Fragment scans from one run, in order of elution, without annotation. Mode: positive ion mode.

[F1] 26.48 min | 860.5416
<pre>
126.055 53
138.055 108
792.557 999
793.561 470
794.566 120
</pre>

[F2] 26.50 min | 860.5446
<pre>
96.044 38
126.054 41
138.055 155
792.558 999
793.561 458
794.565 127
</pre>

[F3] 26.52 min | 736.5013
<pre>
736.501 999
</pre>

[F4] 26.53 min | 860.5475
<pre>
126.055 57
138.055 151
144.065 50
792.559 999
793.562 461
794.563 132
</pre>

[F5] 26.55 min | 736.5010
<pre>
309.278 24
736.501 999
</pre>

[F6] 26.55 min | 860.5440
<pre>
126.055 33
138.055 134
144.066 41
792.559 999
793.562 461
794.565 140
</pre>

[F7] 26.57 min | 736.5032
<pre>
309.279 24
310.283 13
736.502 999
</pre>

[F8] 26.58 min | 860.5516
<pre>
96.044 36
126.055 31
138.055 95
144.065 34
792.558 999
793.561 474
794.564 125
</pre>

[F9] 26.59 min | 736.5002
<pre>
309.278 35
310.281 7
736.501 999
</pre>

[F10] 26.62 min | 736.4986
<pre>
309.277 30
310.282 11
736.501 999
</pre>

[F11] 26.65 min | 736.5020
<pre>
309.280 38
310.280 9
736.502 999
</pre>

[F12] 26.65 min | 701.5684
<pre>
90.976 26
226.951 89
631.526 54
632.527 25
701.567 999
</pre>

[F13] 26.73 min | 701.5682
<pre>
90.977 56
226.951 135
362.927 28
631.526 111
632.529 76
701.568 999
</pre>

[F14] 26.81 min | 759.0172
<pre>
758.515 999
759.016 835
</pre>

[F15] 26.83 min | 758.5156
<pre>
309.279 38
758.515 999
</pre>

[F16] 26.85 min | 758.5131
<pre>
309.278 46
758.515 999
</pre>

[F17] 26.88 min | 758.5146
<pre>
309.279 46
758.514 999
</pre>

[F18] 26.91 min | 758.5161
<pre>
309.278 40
310.284 13
758.516 999
</pre>

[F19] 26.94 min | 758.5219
<pre>
309.280 44
758.516 999
</pre>

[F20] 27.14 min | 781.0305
<pre>
129.987 149
226.952 55
265.962 191
304.974 109
401.939 44
440.947 56
781.029 999
</pre>

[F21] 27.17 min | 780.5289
<pre>
90.976 40
129.988 79
226.952 56
265.963 138
304.973 60
309.279 65
401.936 29
440.948 29
780.529 999
</pre>

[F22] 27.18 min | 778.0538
<pre>
129.988 740
226.952 466
265.963 999
304.973 562
309.279 979
</pre>

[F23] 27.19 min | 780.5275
<pre>
90.977 33
129.988 64
226.952 36
265.963 76
304.974 38
309.279 46
780.529 999
</pre>

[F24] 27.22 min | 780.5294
<pre>
90.977 25
129.988 62
226.951 28
265.962 82
304.975 29
309.280 37
780.529 999
</pre>

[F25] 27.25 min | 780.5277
<pre>
85.997 25
90.977 33
129.988 63
226.951 37
265.963 106
304.974 44
309.278 31
401.938 33
440.946 26
780.528 999
</pre>

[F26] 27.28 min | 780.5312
<pre>
85.997 30
90.976 44
129.988 92
226.952 31
265.962 114
304.973 38
309.280 43
780.529 999
</pre>

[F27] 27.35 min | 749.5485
<pre>
265.964 23
304.975 21
749.548 999
</pre>

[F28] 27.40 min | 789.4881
<pre>
150.010 101
160.006 119
199.055 47
200.062 196
202.061 70
315.029 227
317.028 78
325.025 197
327.023 72
789.487 999
</pre>

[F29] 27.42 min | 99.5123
<pre>
72.937 395
77.998 423
78.999 238
81.937 179
87.004 999
88.004 431
89.002 188
96.009 270
97.010 376
98.007 197
</pre>

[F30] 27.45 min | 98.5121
<pre>
55.934 88
57.934 110
72.937 416
77.999 389
81.937 230
82.996 78
87.004 999
88.004 263
96.009 129
97.009 207
</pre>

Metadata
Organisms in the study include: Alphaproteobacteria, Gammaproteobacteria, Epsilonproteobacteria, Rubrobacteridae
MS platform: maXis
Study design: Sixty difficult-to-grow marine and terrestrial bacterial strains from four phyla were cultivated and their intracellular metabolomes profiled by LC-MS/MS. The aim was to compare metabolic potential across strains and phyla and pre-select promising producers of novel natural products. The design has one extract per strain and no treatment groups.
Method: C18 reversed phase, positive ESI, maXis QToF
Extract: acetone extract of biomass
Material: bacterial cells
Study: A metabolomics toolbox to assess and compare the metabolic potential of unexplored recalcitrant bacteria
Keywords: recalcitrant bacteria, marine bacteria, soil bacteria, novel bacteria species
MassIVE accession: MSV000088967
